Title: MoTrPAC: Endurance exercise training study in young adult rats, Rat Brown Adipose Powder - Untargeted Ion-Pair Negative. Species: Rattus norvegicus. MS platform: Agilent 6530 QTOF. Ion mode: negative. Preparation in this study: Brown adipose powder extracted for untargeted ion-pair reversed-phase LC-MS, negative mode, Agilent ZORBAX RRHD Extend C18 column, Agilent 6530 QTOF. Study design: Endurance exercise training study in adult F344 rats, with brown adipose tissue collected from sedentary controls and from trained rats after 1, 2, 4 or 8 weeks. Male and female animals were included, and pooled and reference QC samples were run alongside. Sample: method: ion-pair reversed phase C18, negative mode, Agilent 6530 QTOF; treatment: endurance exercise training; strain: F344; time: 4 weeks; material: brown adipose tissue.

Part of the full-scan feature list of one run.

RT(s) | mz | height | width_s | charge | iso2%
68 | 1016.982 | 3.7e3 | 6 | - | -
68 | 849.065 | 3.6e3 | 6 | - | -
68 | 603.052 | 3.1e3 | 5 | - | -
72 | 116.928 | 4.9e3 | 4 | - | -
72 | 399.321 | 3.4e3 | 3 | - | -
73 | 359.121 | 5.4e3 | 3 | - | -
74 | 375.155 | 6.1e3 | 3 | - | -
74 | 254.088 | 4.9e3 | 3 | - | -
74 | 150.079 | 4.4e3 | 4 | - | -
74 | 268.105 | 4.2e3 | 5 | - | -
74 | 74.025 | 4.0e3 | 4 | - | -
74 | 284.099 | 3.7e3 | 3 | - | -
74 | 161.046 | 2.4e3 | 11 | - | -
75 | 696.246 | 9.3e3 | 4 | - | -
75 | 750.196 | 9.0e3 | 3 | - | -
75 | 361.138 | 6.4e3 | 4 | - | -
75 | 345.144 | 5.5e3 | 4 | - | -
75 | 127.052 | 3.2e3 | 9 | - | -
75 | 286.979 | 3.1e3 | 3 | - | -
75 | 528.106 | 2.5e3 | 5 | - | -
76 | 662.156 | 9.8e3 | 4 | - | -
76 | 1037.198 | 8.7e3 | 3 | - | -
76 | 971.208 | 7.1e3 | 3 | 1 | -
76 | 1096.224 | 6.4e3 | 3 | - | -
76 | 721.179 | 5.5e3 | 5 | - | -
76 | 339.063 | 4.2e3 | 7 | - | -
76 | 521.033 | 4.1e3 | 5 | - | -
76 | 771.063 | 3.7e3 | 4 | - | -
76 | 1124.628 | 2.5e3 | 6 | - | -
76 | 616.130 | 9.4e3 | 4 | - | -
76 | 866.158 | 9.2e3 | 4 | - | -
76 | 741.145 | 7.9e3 | 4 | - | -
76 | 503.046 | 3.4e3 | 4 | - | -
76 | 1140.264 | 3.4e3 | 4 | 1 | -
76 | 1123.260 | 3.2e3 | 4 | - | -
76 | 868.160 | 3.0e3 | 4 | - | -
76 | 1189.652 | 2.8e3 | 6 | - | -
76 | 885.164 | 2.5e3 | 4 | - | -
76 | 646.047 | 2.5e3 | 4 | - | -
78 | 466.124 | 9.0e3 | 7 | 1 | -
78 | 1148.342 | 7.0e3 | 3 | - | -
78 | 304.071 | 5.3e3 | 7 | - | -
78 | 278.981 | 4.9e3 | 6 | - | -
78 | 595.147 | 4.4e3 | 4 | - | -
78 | 89.025 | 3.1e3 | 9 | - | -
79 | 118.051 | 1.0e4 | 7 | - | -
79 | 643.248 | 8.6e3 | 4 | - | -
79 | 271.004 | 8.2e3 | 8 | - | -
79 | 767.244 | 6.0e3 | 3 | - | -
79 | 166.030 | 5.6e3 | 4 | - | -
79 | 426.130 | 5.4e3 | 4 | - | -
79 | 298.115 | 5.2e3 | 7 | - | -
79 | 286.061 | 3.9e3 | 6 | - | -
79 | 174.089 | 3.9e3 | 7 | - | -
79 | 255.077 | 2.8e3 | 4 | - | -
79 | 131.082 | 2.7e3 | 4 | - | -
79 | 628.179 | 2.4e3 | 4 | - | -
79 | 669.205 | 2.3e3 | 5 | - | -
79 | 605.196 | 2.1e3 | 6 | - | -
80 | 1045.009 | 8.5e3 | 4 | 1 | -
80 | 327.124 | 7.0e3 | 4 | - | -
80 | 396.120 | 6.6e3 | 4 | - | -
80 | 277.059 | 4.9e3 | 5 | - | -
80 | 157.037 | 3.2e3 | 5 | - | -
80 | 480.176 | 3.0e3 | 4 | - | -
80 | 334.081 | 2.4e3 | 4 | - | -
81 | 283.114 | 6.1e3 | 4 | - | -
81 | 411.095 | 4.1e3 | 4 | - | -
82 | 114.057 | 8.3e3 | 4 | - | -
82 | 98.008 | 6.0e3 | 5 | - | -
82 | 359.152 | 6.0e3 | 4 | - | -
82 | 119.036 | 2.3e3 | 15 | - | -
82 | 665.216 | 2.2e3 | 4 | - | -
84 | 552.165 | 7.2e3 | 4 | - | -
84 | 346.056 | 4.2e3 | 12 | - | -
84 | 735.228 | 2.8e3 | 3 | - | -
84 | 506.141 | 2.6e3 | 6 | - | -
85 | 281.030 | 9.0e3 | 4 | - | -
85 | 121.089 | 7.5e3 | 6 | - | -
85 | 168.044 | 7.0e3 | 15 | - | -
85 | 464.096 | 6.5e3 | 6 | - | -
85 | 314.028 | 6.5e3 | 14 | - | -
85 | 383.098 | 4.9e3 | 4 | - | -
85 | 605.115 | 4.6e3 | 5 | - | -
85 | 627.097 | 4.5e3 | 16 | - | -
85 | 486.078 | 4.5e3 | 14 | - | -
85 | 611.144 | 4.5e3 | 8 | 1 | -
85 | 214.181 | 3.7e3 | 8 | - | -
85 | 211.001 | 3.4e3 | 6 | - | -
85 | 103.040 | 3.3e3 | 5 | - | -
85 | 982.992 | 3.1e3 | 27 | - | -
85 | 647.162 | 2.8e3 | 14 | - | -
85 | 448.093 | 2.3e3 | 5 | - | -
85 | 313.010 | 2.2e3 | 12 | - | -
86 | 173.010 | 9.8e3 | 10 | 1 | -
86 | 99.009 | 6.3e3 | 10 | - | -
86 | 255.132 | 6.1e3 | 9 | - | -
86 | 331.118 | 5.8e3 | 7 | - | -
86 | 299.137 | 5.7e3 | 6 | - | -
86 | 112.988 | 4.7e3 | 10 | - | -
86 | 142.999 | 4.2e3 | 14 | - | -
86 | 359.158 | 3.7e3 | 4 | - | -
86 | 431.095 | 3.5e3 | 9 | - | -
86 | 349.092 | 3.3e3 | 8 | - | -
86 | 111.009 | 3.3e3 | 7 | - | -
86 | 436.058 | 3.0e3 | 9 | - | -
86 | 260.150 | 2.9e3 | 7 | - | -
86 | 442.073 | 2.9e3 | 9 | 1 | -
86 | 284.090 | 2.9e3 | 7 | - | -
86 | 412.117 | 2.9e3 | 6 | - | -
86 | 332.039 | 2.3e3 | 13 | - | -
86 | 367.101 | 2.3e3 | 6 | - | -
86 | 287.010 | 2.3e3 | 7 | - | -
86 | 406.150 | 2.2e3 | 4 | - | -
87 | 274.061 | 7.9e3 | 11 | 1 | -
87 | 296.135 | 5.1e3 | 11 | - | -
87 | 355.060 | 4.8e3 | 9 | - | -
87 | 226.083 | 3.8e3 | 5 | - | -
87 | 377.043 | 3.3e3 | 12 | - | -
87 | 343.162 | 3.2e3 | 5 | - | -
87 | 418.136 | 2.8e3 | 12 | - | -
87 | 494.121 | 2.3e3 | 9 | - | -
87 | 336.136 | 2.3e3 | 8 | - | -
88 | 361.077 | 3.7e3 | 12 | 1 | -
88 | 413.122 | 3.3e3 | 9 | - | -
88 | 294.028 | 2.7e3 | 5 | - | -
88 | 437.062 | 2.6e3 | 11 | - | -
89 | 292.034 | 4.1e3 | 11 | - | -
89 | 129.020 | 4.1e3 | 12 | - | -
89 | 456.041 | 3.0e3 | 9 | - | -
89 | 320.075 | 2.9e3 | 17 | - | -
90 | 198.075 | 7.2e3 | 11 | - | -
90 | 356.065 | 5.3e3 | 11 | 1 | -
90 | 438.069 | 3.0e3 | 9 | - | -
90 | 458.040 | 2.6e3 | 6 | - | -
90 | 459.044 | 2.5e3 | 11 | - | -
92 | 232.013 | 3.2e3 | 11 | - | -
93 | 222.015 | 5.3e3 | 19 | - | -
93 | 649.079 | 2.3e3 | 14 | - | -
95 | 768.117 | 2.9e3 | 9 | - | -
96 | 400.980 | 5.2e3 | 35 | - | -
96 | 255.953 | 3.2e3 | 17 | - | -
96 | 239.938 | 3.0e3 | 9 | - | -
96 | 385.016 | 2.9e3 | 11 | - | -
96 | 969.067 | 2.2e3 | 10 | - | -
96 | 585.051 | 2.1e3 | 7 | - | -
97 | 281.031 | 7.5e3 | 9 | - | -
97 | 460.001 | 3.4e3 | 9 | - | -
97 | 318.984 | 2.5e3 | 19 | - | -
97 | 304.016 | 2.4e3 | 16 | - | -
97 | 542.001 | 2.2e3 | 9 | - | -
98 | 444.032 | 8.6e3 | 8 | - | -
98 | 378.999 | 4.2e3 | 10 | 1 | -
98 | 607.033 | 3.6e3 | 7 | - | -
98 | 337.956 | 3.4e3 | 13 | - | -
98 | 623.001 | 3.0e3 | 8 | - | -
98 | 748.053 | 2.5e3 | 6 | - | -
98 | 477.973 | 2.5e3 | 38 | - | -
98 | 764.019 | 2.1e3 | 7 | - | -
99 | 383.098 | 4.4e3 | 6 | - | -
99 | 466.014 | 4.3e3 | 11 | 1 | -
99 | 298.002 | 3.6e3 | 13 | - | -
99 | 422.967 | 3.1e3 | 9 | - | -
99 | 419.959 | 3.1e3 | 9 | - | -
100 | 319.984 | 8.2e3 | 16 | - | -
100 | 481.986 | 2.4e3 | 11 | - | -
101 | 483.988 | 3.8e3 | 30 | - | -
101 | 395.971 | 2.4e3 | 15 | - | -
102 | 401.987 | 5.9e3 | 12 | - | -
102 | 245.033 | 3.2e3 | 6 | - | -
103 | 211.002 | 3.8e3 | 14 | - | -
103 | 269.010 | 2.3e3 | 8 | - | -
103 | 193.023 | 2.3e3 | 8 | - | -
105 | 282.053 | 2.7e3 | 4 | - | -
105 | 491.019 | 2.6e3 | 10 | - | -
105 | 472.972 | 2.2e3 | 16 | - | -
106 | 311.047 | 5.3e3 | 9 | - | -
106 | 376.138 | 2.5e3 | 5 | - | -
106 | 581.972 | 2.3e3 | 21 | - | -
107 | 406.009 | 6.1e3 | 9 | - | -
107 | 394.053 | 4.5e3 | 9 | - | -
107 | 326.002 | 4.4e3 | 20 | - | -
107 | 393.050 | 4.0e3 | 8 | - | -
107 | 413.034 | 3.8e3 | 7 | - | -
107 | 653.023 | 3.0e3 | 8 | - | -
107 | 566.093 | 2.5e3 | 5 | - | -
107 | 409.016 | 2.5e3 | 6 | - | -
108 | 319.077 | 1.0e4 | 7 | - | -
108 | 470.040 | 7.6e3 | 10 | 1 | -
108 | 488.012 | 6.6e3 | 10 | 1 | 50
108 | 477.066 | 5.9e3 | 8 | 1 | -
108 | 395.063 | 5.8e3 | 7 | - | -
108 | 324.006 | 5.5e3 | 10 | - | -
108 | 464.021 | 5.4e3 | 11 | - | -
108 | 552.042 | 4.9e3 | 10 | 1 | -
108 | 563.996 | 4.5e3 | 11 | - | -
108 | 312.051 | 4.1e3 | 9 | - | -
108 | 559.069 | 4.1e3 | 7 | - | -
108 | 328.107 | 4.0e3 | 8 | - | -
108 | 481.993 | 4.0e3 | 11 | - | -
108 | 263.985 | 3.5e3 | 10 | - | -
108 | 495.037 | 3.4e3 | 7 | 1 | 69
108 | 476.057 | 3.3e3 | 10 | - | -
108 | 408.005 | 3.2e3 | 13 | - | -
108 | 401.080 | 3.1e3 | 6 | - | -
108 | 577.041 | 2.9e3 | 8 | - | -
108 | 295.041 | 2.6e3 | 7 | - | -
108 | 483.083 | 2.6e3 | 7 | - | -
108 | 116.972 | 2.6e3 | 19 | - | -
108 | 573.019 | 2.5e3 | 9 | 1 | -
108 | 571.017 | 2.5e3 | 7 | - | -
108 | 523.980 | 2.4e3 | 9 | - | -
108 | 655.025 | 2.3e3 | 10 | 1 | -
108 | 568.006 | 2.3e3 | 7 | - | -
108 | 415.033 | 2.2e3 | 6 | - | -
109 | 375.135 | 7.5e3 | 8 | - | -
109 | 233.022 | 3.4e3 | 9 | - | -
109 | 546.023 | 3.2e3 | 13 | - | -
109 | 286.105 | 3.2e3 | 9 | - | -
109 | 484.089 | 2.7e3 | 5 | - | -
109 | 512.025 | 2.5e3 | 13 | - | -
109 | 93.047 | 2.4e3 | 6 | - | -
109 | 588.009 | 2.3e3 | 11 | - | -
109 | 628.023 | 2.2e3 | 11 | - | -
109 | 572.011 | 2.1e3 | 10 | - | -
110 | 570.015 | 3.8e3 | 12 | - | -
110 | 645.999 | 3.6e3 | 11 | - | -
110 | 469.031 | 3.2e3 | 24 | - | -
110 | 565.992 | 3.0e3 | 14 | - | -
110 | 605.985 | 2.5e3 | 10 | - | -
110 | 628.030 | 2.3e3 | 9 | - | -
110 | 647.996 | 2.1e3 | 15 | - | -
111 | 506.006 | 2.6e3 | 12 | - | -
112 | 61.989 | 3.2e3 | 52 | - | -
114 | 482.983 | 5.2e3 | 22 | - | -
114 | 206.010 | 3.0e3 | 24 | - | -
114 | 223.021 | 2.8e3 | 22 | - | -
114 | 368.923 | 2.7e3 | 11 | - | -
114 | 436.946 | 2.6e3 | 19 | - | -
114 | 457.999 | 2.3e3 | 27 | - | -
115 | 340.995 | 3.5e3 | 17 | - | -
115 | 550.890 | 3.4e3 | 17 | - | -
115 | 658.944 | 2.8e3 | 23 | 1 | -
115 | 440.966 | 2.3e3 | 18 | - | -
116 | 316.979 | 8.5e3 | 26 | 1 | -
116 | 422.998 | 5.1e3 | 19 | - | -
116 | 387.027 | 4.8e3 | 27 | - | -
116 | 143.992 | 4.7e3 | 25 | - | -
116 | 598.958 | 3.9e3 | 19 | - | -
116 | 674.939 | 3.0e3 | 15 | - | -
116 | 559.969 | 2.2e3 | 14 | - | -
117 | 576.941 | 3.4e3 | 23 | - | -
117 | 218.007 | 3.0e3 | 21 | - | -
117 | 496.964 | 2.7e3 | 7 | - | -
117 | 600.957 | 2.2e3 | 24 | - | -
117 | 412.934 | 2.2e3 | 15 | - | -
118 | 456.996 | 9.6e3 | 20 | - | -
118 | 505.001 | 4.1e3 | 21 | - | -
118 | 296.900 | 3.1e3 | 17 | - | -
118 | 374.928 | 3.0e3 | 18 | - | -
118 | 680.959 | 2.7e3 | 14 | - | -
118 | 512.935 | 2.4e3 | 16 | - | -
118 | 550.953 | 2.4e3 | 15 | - | -
118 | 650.933 | 2.3e3 | 19 | - | -
118 | 456.937 | 2.2e3 | 9 | - | -
119 | 236.972 | 8.8e3 | 31 | - | -
119 | 476.965 | 4.8e3 | 21 | - | -
119 | 580.984 | 4.4e3 | 15 | - | -
119 | 732.934 | 2.6e3 | 22 | - | -
119 | 698.927 | 2.5e3 | 11 | - | -
119 | 554.982 | 2.4e3 | 14 | - | -
119 | 734.928 | 2.4e3 | 20 | - | -
119 | 235.980 | 2.2e3 | 29 | - | -
119 | 528.911 | 2.1e3 | 14 | - | -
120 | 562.987 | 5.7e3 | 17 | - | -
120 | 315.002 | 3.4e3 | 11 | - | -
120 | 714.958 | 3.3e3 | 19 | 1 | 51
120 | 252.968 | 3.3e3 | 9 | - | -
120 | 703.002 | 3.3e3 | 13 | - | -
120 | 494.940 | 2.7e3 | 19 | - | -
120 | 587.003 | 2.6e3 | 17 | - | -
120 | 1038.935 | 2.5e3 | 73 | - | -
120 | 802.975 | 2.5e3 | 21 | - | -
120 | 596.949 | 2.4e3 | 7 | - | -
120 | 552.889 | 2.4e3 | 17 | - | -
120 | 514.955 | 2.3e3 | 19 | - | -
120 | 577.944 | 2.2e3 | 32 | - | -
121 | 135.032 | 7.2e3 | 14 | - | -
121 | 545.015 | 6.8e3 | 17 | - | -
121 | 498.982 | 6.7e3 | 16 | - | -
121 | 305.024 | 5.0e3 | 22 | - | -
121 | 434.951 | 4.9e3 | 18 | 1 | -
121 | 332.975 | 4.3e3 | 10 | - | -
121 | 414.976 | 4.2e3 | 10 | - | -
121 | 318.976 | 3.9e3 | 25 | - | -
121 | 592.938 | 3.9e3 | 17 | 1 | 62
121 | 572.964 | 3.2e3 | 7 | - | -
121 | 534.922 | 3.1e3 | 16 | - | -
121 | 490.965 | 2.9e3 | 13 | - | -
121 | 399.984 | 2.8e3 | 25 | - | -
121 | 368.919 | 2.8e3 | 13 | - | -
121 | 403.021 | 2.2e3 | 6 | - | -
121 | 578.951 | 2.2e3 | 10 | 1 | -
122 | 397.004 | 8.0e3 | 9 | - | -
122 | 392.965 | 7.4e3 | 30 | 1 | 52
122 | 375.019 | 6.6e3 | 6 | - | -
122 | 621.002 | 6.0e3 | 18 | - | -
122 | 516.954 | 5.6e3 | 19 | - | -
122 | 510.936 | 4.9e3 | 16 | - | -
122 | 334.975 | 4.0e3 | 15 | - | -
122 | 640.970 | 3.9e3 | 19 | - | -
122 | 656.955 | 3.8e3 | 20 | 1 | -
122 | 614.924 | 3.8e3 | 14 | 1 | 98
122 | 532.925 | 3.6e3 | 18 | - | -
122 | 632.955 | 3.3e3 | 18 | - | -
122 | 321.018 | 2.9e3 | 10 | - | -
122 | 293.021 | 2.9e3 | 11 | - | -
122 | 644.986 | 2.3e3 | 17 | - | -
122 | 578.961 | 2.3e3 | 18 | - | -
122 | 610.910 | 2.3e3 | 17 | - | -
122 | 654.945 | 2.3e3 | 5 | - | -
122 | 270.943 | 2.1e3 | 21 | - | -
122 | 652.926 | 2.1e3 | 17 | - | -
123 | 538.999 | 1.0e4 | 19 | - | -
123 | 416.976 | 6.2e3 | 16 | - | -
123 | 1037.932 | 5.1e3 | 122 | - | -
123 | 250.973 | 4.4e3 | 12 | - | -
123 | 146.966 | 3.5e3 | 29 | - | -
123 | 564.984 | 3.1e3 | 16 | - | -
123 | 396.876 | 2.9e3 | 15 | - | -
123 | 632.893 | 2.8e3 | 16 | - | -
123 | 408.960 | 2.6e3 | 5 | - | -
123 | 614.982 | 2.6e3 | 16 | - | -
123 | 475.972 | 2.5e3 | 27 | - | -
123 | 233.000 | 2.3e3 | 9 | - | -
123 | 452.920 | 2.3e3 | 9 | - | -
123 | 210.922 | 2.3e3 | 14 | - | -
123 | 536.908 | 2.2e3 | 15 | - | -
123 | 696.926 | 2.2e3 | 20 | - | -
123 | 300.010 | 2.2e3 | 31 | - | -
124 | 558.968 | 5.3e3 | 17 | - | -
124 | 574.952 | 5.3e3 | 21 | 1 | -
124 | 492.954 | 4.5e3 | 18 | - | -
124 | 720.976 | 3.8e3 | 19 | 1 | -
124 | 378.906 | 3.6e3 | 15 | - | -
124 | 496.974 | 3.5e3 | 7 | - | -
124 | 627.019 | 3.4e3 | 17 | - | -
124 | 696.988 | 2.7e3 | 17 | - | -
124 | 450.923 | 2.7e3 | 18 | - | -
124 | 796.961 | 2.7e3 | 20 | - | -
124 | 634.951 | 2.3e3 | 18 | - | -
124 | 634.889 | 2.2e3 | 19 | - | -
124 | 738.957 | 2.1e3 | 12 | - | -
125 | 638.974 | 7.6e3 | 18 | 1 | -
125 | 518.951 | 2.6e3 | 19 | - | -
127 | 524.044 | 2.9e3 | 5 | - | -
127 | 438.033 | 2.5e3 | 10 | - | -
127 | 502.060 | 2.2e3 | 5 | - | -
127 | 678.024 | 2.1e3 | 4 | - | -
128 | 338.057 | 9.2e3 | 11 | 1 | -
128 | 420.059 | 6.2e3 | 11 | - | -
128 | 262.070 | 5.5e3 | 11 | - | -
128 | 442.042 | 3.6e3 | 7 | - | -
128 | 460.014 | 3.2e3 | 9 | - | -
129 | 405.106 | 3.4e3 | 8 | - | -
129 | 284.052 | 2.6e3 | 11 | - | -
129 | 344.073 | 2.1e3 | 7 | - | -
130 | 383.127 | 8.4e3 | 6 | 1 | -
130 | 491.133 | 6.7e3 | 10 | - | -
130 | 189.097 | 6.2e3 | 8 | - | -
130 | 356.029 | 4.2e3 | 11 | - | -
130 | 473.061 | 3.0e3 | 12 | - | -
130 | 513.110 | 2.6e3 | 9 | - | -
130 | 467.047 | 2.5e3 | 22 | - | -
130 | 250.952 | 2.4e3 | 8 | - | -
131 | 409.130 | 8.7e3 | 8 | 1 | -
131 | 415.148 | 6.9e3 | 7 | - | -
131 | 339.163 | 4.6e3 | 8 | - | -
131 | 427.102 | 4.3e3 | 7 | - | -
131 | 310.150 | 4.1e3 | 7 | - | -
131 | 497.151 | 2.8e3 | 9 | - | -
131 | 580.168 | 2.6e3 | 8 | - | -
131 | 256.094 | 2.5e3 | 15 | - | -
131 | 573.135 | 2.3e3 | 10 | - | -
131 | 500.169 | 2.2e3 | 6 | - | -
132 | 289.184 | 9.1e3 | 7 | - | -
132 | 436.243 | 6.6e3 | 5 | - | -
132 | 304.103 | 6.0e3 | 8 | - | -
132 | 486.222 | 6.0e3 | 6 | 1 | -
132 | 480.203 | 5.9e3 | 6 | 1 | -
132 | 215.065 | 5.2e3 | 7 | - | -
132 | 562.206 | 4.4e3 | 7 | 1 | -
132 | 536.212 | 4.2e3 | 6 | - | -
132 | 644.208 | 3.7e3 | 6 | - | -
132 | 568.225 | 3.6e3 | 7 | - | -
132 | 354.084 | 3.6e3 | 10 | - | -
132 | 392.152 | 3.4e3 | 8 | - | -
132 | 498.174 | 3.1e3 | 6 | - | -
132 | 342.173 | 2.9e3 | 7 | - | -
132 | 589.320 | 2.6e3 | 4 | - | -
